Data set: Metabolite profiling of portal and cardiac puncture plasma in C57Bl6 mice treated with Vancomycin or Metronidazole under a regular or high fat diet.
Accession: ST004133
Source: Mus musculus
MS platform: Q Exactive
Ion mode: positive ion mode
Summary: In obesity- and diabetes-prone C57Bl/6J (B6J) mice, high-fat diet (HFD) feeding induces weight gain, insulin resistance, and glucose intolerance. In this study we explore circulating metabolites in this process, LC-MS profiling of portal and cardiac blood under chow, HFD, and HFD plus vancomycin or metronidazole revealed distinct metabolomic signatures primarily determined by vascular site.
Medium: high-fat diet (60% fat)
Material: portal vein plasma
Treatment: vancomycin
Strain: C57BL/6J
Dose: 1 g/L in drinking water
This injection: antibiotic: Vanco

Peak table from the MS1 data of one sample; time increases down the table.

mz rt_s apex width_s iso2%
137.095 139 8.3e5 3 -
190.143 139 7.2e5 2 -
250.176 139 4.8e5 2 -
258.204 139 3.8e5 2 -
167.106 139 3.8e5 4 -
109.101 139 3.7e5 2 -
540.231 139 3.2e5 2 -
272.220 139 2.7e5 2 -
229.192 139 2.5e5 2 -
391.147 139 2.3e5 4 -
229.179 139 2.2e5 2 -
154.085 139 2.2e5 2 -
426.354 139 1.9e5 2 -
87.080 139 8.3e5 3 -
105.090 139 7.0e5 3 -
559.170 139 7.0e5 2 -
166.085 139 5.5e5 2 -
197.153 139 5.5e5 2 -
358.109 139 3.4e5 2 -
191.127 139 3.0e5 3 -
345.142 139 2.8e5 2 -
161.132 139 2.8e5 2 -
363.152 139 1.8e5 2 -
303.178 139 1.8e5 4 -
153.090 139 1.9e6 2 -
73.064 139 8.5e5 3 -
346.146 139 6.0e5 2 -
179.142 139 4.6e5 2 -
466.407 139 4.6e5 2 -
259.236 139 4.1e5 2 -
217.161 139 3.9e5 5 -
372.344 139 2.6e5 2 -
386.226 139 2.2e5 2 -
300.287 139 1.8e5 2 -
266.171 139 1.8e5 2 -
224.184 140 2.2e6 3 -
131.106 140 1.6e6 3 -
200.163 140 1.3e6 2 -
246.058 140 6.9e5 2 -
302.119 140 6.4e5 5 -
